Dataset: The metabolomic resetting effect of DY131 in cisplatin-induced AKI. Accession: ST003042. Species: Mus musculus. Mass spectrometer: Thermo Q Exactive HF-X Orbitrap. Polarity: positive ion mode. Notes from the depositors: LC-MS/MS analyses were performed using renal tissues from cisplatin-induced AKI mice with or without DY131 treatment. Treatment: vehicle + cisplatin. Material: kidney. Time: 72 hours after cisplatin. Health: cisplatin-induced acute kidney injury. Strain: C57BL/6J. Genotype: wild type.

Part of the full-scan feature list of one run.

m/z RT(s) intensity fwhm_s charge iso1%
552.4 217 7.0e5 5 - -
502.3 218 2.2e6 5 1 27
550.4 218 8.9e5 4 - -
361.3 218 7.4e5 5 1 25
524.4 219 7.0e7 4 1 46
812.5 219 5.4e6 6 1 51
538.4 219 1.3e6 5 1 34
836.5 219 9.9e5 6 1 52
810.5 219 8.8e5 6 1 55
462.3 219 6.5e5 4 - -
438.3 220 2.3e6 5 1 23
546.4 220 8.1e5 5 - -
808.5 220 5.9e5 6 1 41
522.4 221 1.2e7 4 1 28
496.3 222 7.6e7 3 - -
510.4 222 4.2e6 4 1 32
784.5 222 1.8e6 6 1 44
1019.7 222 4.8e5 5 1 41
316.2 222 4.1e5 3 - -
520.3 223 7.6e6 5 1 28
442.4 223 2.5e6 5 1 23
444.4 223 9.3e5 4 - -
496.3 224 1.7e8 3 1 27
991.7 224 3.1e6 4 1 47
518.3 224 1.4e6 5 - -
788.5 224 8.2e5 6 1 47
104.1 224 7.9e5 46 - -
534.3 224 6.6e5 5 - -
478.3 224 5.6e5 5 1 26
508.4 225 3.9e6 4 1 30
494.3 225 7.0e5 4 - -
502.3 226 1.3e6 5 - -
440.3 226 1.1e6 4 - -
482.4 226 3.8e7 3 1 26
480.3 226 3.9e6 4 1 21
146.1 226 3.3e6 5 1 7
416.3 226 3.2e6 5 1 24
506.4 226 6.3e5 7 - -
130.1 226 5.1e5 4 - -
414.3 227 1.4e6 4 1 25
504.3 227 6.7e5 4 - -
468.3 228 1.1e6 5 - -
454.3 229 3.4e6 5 1 22
466.3 229 1.6e6 5 1 28
412.3 229 4.8e5 4 - -
111.1 231 8.1e5 62 - -
440.3 232 4.9e6 4 1 21
526.4 232 2.6e6 3 1 53
388.3 232 1.1e6 4 - -
386.3 232 5.8e5 5 1 21
175.1 233 1.8e6 4 1 5
155.1 233 6.6e5 16 - -
288.2 233 6.0e5 3 - -
275.1 233 4.0e5 6 - -
129.1 235 4.2e5 6 - -
137.0 237 2.1e8 5 1 5
269.1 237 3.5e7 5 1 11
537.2 237 1.0e7 5 1 22
116.1 237 5.6e6 5 1 6
404.1 237 2.2e6 6 1 20
178.1 237 1.7e6 5 1 6
380.1 237 8.5e5 6 1 14
110.0 237 7.9e5 5 - -
327.1 237 7.2e5 4 - -
136.6 237 5.0e5 5 - -
119.0 237 4.6e5 5 - -
484.3 238 5.6e5 4 - -
512.3 238 5.1e5 4 - -
141.1 239 3.1e6 18 - -
360.3 239 5.5e5 4 - -
559.1 240 7.6e5 9 1 25
291.1 241 1.6e6 11 - -
307.0 241 1.5e6 11 1 14
240.1 241 1.2e6 6 1 17
158.1 243 1.2e6 7 - -
136.1 244 1.9e7 21 - -
146.0 248 3.8e6 10 - -
556.4 249 1.2e6 4 1 28
191.0 249 1.1e6 7 1 7
260.2 250 1.7e6 5 1 13
142.1 250 4.4e5 29 - -
152.1 251 3.0e6 5 - -
174.0 251 4.6e5 5 - -
158.1 252 1.1e6 4 - -
220.1 252 5.1e5 4 - -
316.2 256 8.1e5 7 1 16
134.0 256 7.0e5 10 - -
191.0 256 6.5e5 4 - -
144.1 259 4.1e6 29 1 8
112.1 261 1.2e7 31 - -
244.1 261 9.7e5 5 1 11
546.3 261 4.5e5 5 1 32
160.1 262 6.2e5 5 1 9
355.1 262 5.6e5 5 1 15
385.3 263 5.6e5 5 1 33
174.1 263 4.2e5 6 1 12
361.3 264 2.4e6 5 1 26
621.3 264 7.2e5 5 1 33
126.1 264 6.4e5 5 - -
258.1 264 4.6e5 4 - -
122.1 265 6.2e5 20 - -
223.1 266 9.8e5 24 - -
118.1 266 7.9e5 4 - -
113.1 266 5.1e5 26 - -
246.2 268 4.4e6 6 1 12
526.3 268 1.1e6 4 1 25
74.1 268 5.9e5 4 1 13
127.1 269 5.2e6 14 - -
280.1 272 5.0e5 7 1 11
104.1 273 1.8e6 5 - -
583.3 274 7.0e5 5 1 29
341.3 274 5.0e5 5 1 23
601.3 274 4.5e5 5 1 29
99.1 275 8.0e5 21 - -
244.1 277 4.0e5 5 1 12
89.0 278 1.7e6 11 - -
232.2 282 5.5e6 5 1 11
166.1 284 2.4e7 5 1 8
120.1 284 1.4e7 5 1 8
103.1 284 1.2e6 5 - -
118.1 284 7.3e5 6 1 8
155.0 285 4.3e5 5 - -
251.1 285 4.0e5 6 - -
152.1 286 1.5e7 5 1 5
284.1 286 8.2e6 5 1 9
188.1 286 1.9e6 5 1 11
205.1 286 1.5e6 5 - -
99.1 286 7.4e5 4 - -
130.1 287 8.8e5 15 - -
202.1 287 4.6e5 3 - -
193.0 287 4.4e5 19 - -
132.1 288 4.2e7 5 1 6
86.1 288 7.3e6 5 1 5
220.1 288 1.2e6 5 - -
306.1 288 1.2e6 4 - -
322.1 288 1.1e6 4 - -
173.1 288 6.4e5 6 - -
135.1 289 2.0e6 6 - -
104.1 290 4.3e8 6 1 5
207.2 290 7.1e6 4 1 9
104.4 290 5.9e5 6 - -
221.2 293 1.8e7 4 1 10
118.1 294 1.2e8 6 1 5
235.2 294 3.5e6 4 1 11
140.1 294 1.2e6 6 - -
127.1 294 9.3e5 4 - -
156.0 294 6.1e5 6 - -
257.1 295 5.3e5 5 - -
199.1 296 4.4e5 7 - -
132.1 299 2.3e7 6 1 6
276.2 299 5.8e5 4 - -
86.1 300 6.0e6 6 1 5
117.1 302 6.9e5 8 - -
218.1 303 1.1e7 4 1 10
99.1 303 4.6e5 23 - -
181.0 304 4.9e6 22 - -
282.1 304 4.3e6 4 1 11
130.1 304 2.0e6 18 1 6
222.1 304 1.6e6 23 1 8
206.1 304 4.5e5 22 - -
165.1 305 1.5e6 23 - -
136.1 307 4.0e6 13 - -
150.1 309 6.1e6 5 1 6
133.0 309 1.2e6 5 1 7
162.1 314 1.3e7 7 1 6
84.0 314 7.9e5 6 - -
203.1 314 4.2e5 3 - -
145.0 314 4.0e5 21 - -
116.1 315 8.9e5 8 - -
171.1 315 6.7e5 7 - -
176.2 315 1.8e6 4 1 9
246.0 316 4.6e5 7 - -
126.0 317 2.7e8 4 1 2
137.1 317 3.1e7 5 1 6
167.0 317 2.6e7 4 1 4
251.0 317 2.0e7 4 1 4
143.1 317 5.0e6 4 - -
501.1 317 4.2e6 4 1 13
626.1 317 3.1e6 4 1 16
376.1 317 2.1e6 4 - -
108.0 317 2.0e6 4 - -
276.1 317 1.9e6 4 1 8
876.1 317 1.3e6 4 1 29
751.1 317 1.1e6 4 1 41
125.6 317 7.4e5 4 - -
518.1 317 4.6e5 4 - -
753.1 317 4.4e5 5 - -
878.1 317 3.9e5 4 - -
187.0 318 1.3e6 4 - -
113.0 318 1.2e6 6 - -
104.1 320 3.4e7 4 1 4
112.1 320 5.7e5 10 - -
120.1 321 2.7e7 20 1 5
395.0 321 4.5e5 8 1 26
102.1 322 3.7e6 17 - -
212.1 322 1.8e6 5 1 9
118.1 324 2.3e7 6 1 5
229.2 324 5.2e6 4 1 10
203.1 324 2.0e6 5 - -
318.2 324 8.5e5 4 1 18
